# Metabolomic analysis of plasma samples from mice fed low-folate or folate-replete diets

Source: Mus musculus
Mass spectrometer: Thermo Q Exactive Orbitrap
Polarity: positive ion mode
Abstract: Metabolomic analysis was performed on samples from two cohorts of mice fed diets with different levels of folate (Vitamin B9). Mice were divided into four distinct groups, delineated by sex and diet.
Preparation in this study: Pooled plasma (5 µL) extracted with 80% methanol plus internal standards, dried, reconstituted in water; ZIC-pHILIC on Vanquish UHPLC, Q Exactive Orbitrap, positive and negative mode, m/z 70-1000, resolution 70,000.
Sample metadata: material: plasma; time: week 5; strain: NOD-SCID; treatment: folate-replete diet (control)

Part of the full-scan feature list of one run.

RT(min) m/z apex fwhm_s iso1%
2.81 84.081 7.5e4 11 -
2.81 154.123 6.8e4 22 -
2.83 245.095 3.2e5 22 -
2.83 212.087 3.1e5 8 -
2.83 84.509 2.5e5 31 -
2.83 181.097 2.3e5 26 -
2.83 85.065 1.8e5 19 -
2.83 205.090 1.7e5 33 -
2.83 135.144 1.4e5 24 -
2.83 870.752 1.2e5 135 -
2.83 130.032 7.5e4 6 -
2.83 98.060 7.0e4 11 -
2.85 102.091 4.1e5 22 -
2.85 400.244 4.0e5 211 24
2.85 135.096 2.9e5 14 -
2.85 173.081 1.6e5 47 -
2.85 212.080 1.5e5 16 -
2.85 246.187 1.1e5 20 -
2.85 237.123 9.5e4 35 -
2.85 220.182 9.2e4 44 -
2.85 797.587 7.7e4 10 -
2.85 83.049 7.4e4 24 -
2.87 98.071 5.5e5 5 -
2.87 110.071 3.9e5 5 -
2.87 101.071 2.8e5 5 -
2.87 135.097 2.5e5 7 -
2.87 128.082 2.0e5 7 -
2.87 203.178 1.8e5 17 -
2.87 178.108 1.6e5 6 -
2.87 137.082 1.4e5 12 -
2.87 251.000 1.3e5 39 -
2.87 136.087 1.0e5 25 -
2.87 136.108 9.1e4 18 -
2.87 116.017 9.0e4 104 -
2.87 120.056 6.1e4 16 -
2.87 227.139 5.9e4 11 -
2.89 116.071 4.0e5 37 -
2.89 217.107 3.6e5 43 -
2.89 714.617 1.2e5 115 -
2.89 102.063 8.1e4 19 -
2.89 96.064 8.0e4 32 -
2.89 430.379 7.3e4 32 -
2.89 244.133 7.2e4 14 -
2.89 114.055 5.8e4 13 -
2.91 127.050 2.0e5 22 -
2.91 139.087 1.3e5 38 -
2.91 243.134 6.8e4 11 -
2.93 251.048 3.7e5 23 -
2.93 251.103 3.6e5 25 -
2.93 157.097 8.4e4 32 -
2.93 452.322 6.5e4 41 -
2.95 175.087 2.6e5 35 -
2.95 235.119 2.2e5 22 -
2.95 206.175 1.8e5 18 -
2.95 228.123 1.0e5 30 -
2.95 84.620 8.7e4 7 -
2.95 139.076 7.4e4 19 -
2.95 164.082 6.7e4 6 -
2.95 192.138 6.3e4 37 -
2.97 124.052 1.5e5 5 -
2.97 398.193 1.2e5 22 -
2.97 127.075 8.1e4 17 -
2.97 90.177 5.9e4 5 -
2.97 745.556 5.8e4 12 -
2.99 212.179 1.4e5 14 -
2.99 264.123 1.4e5 24 -
2.99 212.128 1.0e5 44 -
2.99 97.065 7.0e4 17 -
2.99 904.826 6.3e4 8 -
2.99 97.101 5.7e4 10 -
2.99 137.071 5.7e4 6 -
3.01 135.107 2.3e5 25 -
3.01 583.255 1.0e5 18 -
3.01 181.061 9.4e4 24 -
3.01 794.604 7.4e4 16 -
3.01 79.021 7.2e4 24 -
3.01 182.085 6.5e4 7 -
3.01 336.180 6.3e4 12 -
3.03 154.050 6.5e5 13 -
3.03 136.039 4.9e5 13 -
3.03 313.176 3.8e5 208 24
3.03 180.066 2.5e5 20 -
3.03 105.034 2.0e5 12 -
3.03 166.144 8.7e4 42 -
3.03 283.165 8.4e4 144 -
3.03 84.620 8.4e4 11 -
3.03 468.235 8.3e4 26 -
3.03 195.088 7.2e4 10 -
3.03 90.177 6.2e4 6 -
3.03 100.039 6.2e4 16 -
3.03 87.063 5.8e4 31 -
3.05 104.071 6.3e5 55 -
3.05 192.069 2.1e5 20 -
3.05 177.066 1.0e5 14 -
3.05 147.984 8.9e4 24 -
3.05 212.033 6.9e4 14 -
3.05 152.082 6.3e4 25 -
3.07 157.170 3.5e5 48 -
3.07 200.084 1.9e5 16 -
3.07 138.066 9.8e4 186 -
